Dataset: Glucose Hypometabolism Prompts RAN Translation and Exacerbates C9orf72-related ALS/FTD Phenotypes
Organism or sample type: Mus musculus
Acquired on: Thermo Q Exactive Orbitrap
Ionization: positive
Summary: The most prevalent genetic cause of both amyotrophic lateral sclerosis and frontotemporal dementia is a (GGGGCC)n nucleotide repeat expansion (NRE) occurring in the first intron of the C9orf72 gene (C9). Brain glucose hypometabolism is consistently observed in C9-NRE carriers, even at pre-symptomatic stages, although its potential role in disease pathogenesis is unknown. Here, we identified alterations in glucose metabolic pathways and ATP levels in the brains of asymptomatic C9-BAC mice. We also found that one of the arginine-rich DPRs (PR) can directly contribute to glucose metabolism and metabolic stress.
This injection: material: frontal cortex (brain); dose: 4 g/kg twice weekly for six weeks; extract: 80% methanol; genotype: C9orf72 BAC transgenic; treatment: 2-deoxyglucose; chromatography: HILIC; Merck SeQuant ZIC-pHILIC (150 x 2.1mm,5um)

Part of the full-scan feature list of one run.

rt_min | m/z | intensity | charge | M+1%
8.29 | 322.053 | 7.5e4 | - | -
8.31 | 207.206 | 1.3e5 | - | -
8.31 | 96.063 | 4.6e4 | - | -
8.33 | 306.080 | 3.0e5 | 1 | 15
8.33 | 243.182 | 1.2e5 | - | -
8.33 | 204.994 | 1.1e5 | - | -
8.33 | 242.052 | 7.8e4 | - | -
8.33 | 457.106 | 6.1e4 | - | -
8.33 | 184.060 | 5.2e4 | - | -
8.33 | 107.114 | 4.6e4 | - | -
8.35 | 104.113 | 4.8e5 | - | -
8.35 | 270.201 | 5.9e4 | - | -
8.37 | 688.154 | 1.9e5 | 1 | 29
8.39 | 204.086 | 3.7e4 | - | -
8.41 | 220.100 | 8.0e4 | - | -
8.41 | 226.047 | 6.2e4 | - | -
8.41 | 164.037 | 4.6e4 | - | -
8.41 | 257.052 | 4.6e4 | - | -
8.41 | 211.096 | 3.5e4 | - | -
8.43 | 241.078 | 5.1e5 | 1 | 12
8.43 | 493.232 | 1.1e5 | - | -
8.43 | 274.091 | 1.0e5 | - | -
8.43 | 359.102 | 9.6e4 | - | -
8.43 | 80.049 | 8.0e4 | - | -
8.43 | 444.124 | 6.5e4 | - | -
8.43 | 310.070 | 6.0e4 | - | -
8.43 | 332.125 | 5.5e4 | - | -
8.43 | 197.004 | 5.2e4 | - | -
8.43 | 332.076 | 4.5e4 | - | -
8.43 | 208.990 | 4.4e4 | - | -
8.43 | 228.231 | 4.4e4 | - | -
8.43 | 760.216 | 3.7e4 | - | -
8.43 | 137.107 | 3.6e4 | - | -
8.45 | 190.143 | 2.6e5 | - | -
8.45 | 122.096 | 2.3e5 | - | -
8.45 | 324.128 | 1.7e5 | - | -
8.45 | 269.043 | 9.9e4 | - | -
8.45 | 104.135 | 9.7e4 | - | -
8.45 | 175.022 | 9.0e4 | - | -
8.45 | 347.155 | 8.2e4 | - | -
8.45 | 346.109 | 7.8e4 | - | -
8.45 | 536.163 | 6.5e4 | - | -
8.45 | 97.076 | 6.2e4 | - | -
8.45 | 291.025 | 5.5e4 | - | -
8.45 | 193.081 | 5.3e4 | - | -
8.45 | 325.037 | 5.0e4 | - | -
8.45 | 106.045 | 4.2e4 | - | -
8.45 | 112.112 | 4.2e4 | - | -
8.45 | 185.064 | 4.1e4 | - | -
8.45 | 201.026 | 3.8e4 | - | -
8.45 | 146.165 | 3.6e4 | - | -
8.45 | 158.012 | 3.6e4 | - | -
8.47 | 215.063 | 1.9e5 | - | -
8.47 | 292.101 | 8.9e4 | - | -
8.47 | 310.094 | 7.3e4 | - | -
8.47 | 244.078 | 5.9e4 | - | -
8.47 | 94.065 | 5.6e4 | - | -
8.47 | 196.080 | 4.7e4 | - | -
8.47 | 262.980 | 4.5e4 | - | -
8.47 | 316.185 | 4.2e4 | - | -
8.47 | 229.090 | 3.9e4 | - | -
8.47 | 119.060 | 3.7e4 | - | -
8.47 | 215.039 | 3.7e4 | - | -
8.47 | 99.055 | 3.5e4 | - | -
8.47 | 161.117 | 3.5e4 | - | -
8.49 | 143.081 | 3.6e5 | - | -
8.49 | 191.102 | 2.2e5 | - | -
8.49 | 310.175 | 1.6e5 | - | -
8.49 | 156.057 | 1.5e5 | - | -
8.49 | 161.091 | 1.2e5 | - | -
8.49 | 227.113 | 1.1e5 | - | -
8.49 | 182.084 | 9.0e4 | - | -
8.49 | 149.117 | 8.0e4 | - | -
8.49 | 515.214 | 7.8e4 | - | -
8.49 | 254.652 | 6.9e4 | - | -
8.49 | 250.050 | 6.5e4 | - | -
8.49 | 447.135 | 6.3e4 | - | -
8.49 | 697.328 | 4.8e4 | - | -
8.49 | 357.212 | 4.6e4 | - | -
8.49 | 360.046 | 4.3e4 | - | -
8.49 | 368.142 | 3.7e4 | - | -
8.51 | 189.123 | 4.7e5 | - | -
8.51 | 387.123 | 3.7e5 | - | -
8.51 | 234.076 | 3.3e5 | - | -
8.51 | 141.065 | 1.9e5 | - | -
8.51 | 215.074 | 1.9e5 | - | -
8.51 | 132.076 | 1.2e5 | - | -
8.51 | 263.052 | 1.0e5 | - | -
8.51 | 194.061 | 9.4e4 | - | -
8.51 | 190.107 | 7.8e4 | - | -
8.51 | 145.097 | 6.8e4 | - | -
8.51 | 280.138 | 6.5e4 | - | -
8.51 | 522.173 | 6.3e4 | - | -
8.51 | 155.117 | 6.1e4 | - | -
8.51 | 270.144 | 5.9e4 | - | -
8.51 | 458.165 | 5.4e4 | - | -
8.51 | 582.236 | 4.9e4 | - | -
8.51 | 369.136 | 4.6e4 | - | -
8.51 | 162.056 | 4.6e4 | - | -
8.53 | 343.085 | 2.9e5 | - | -
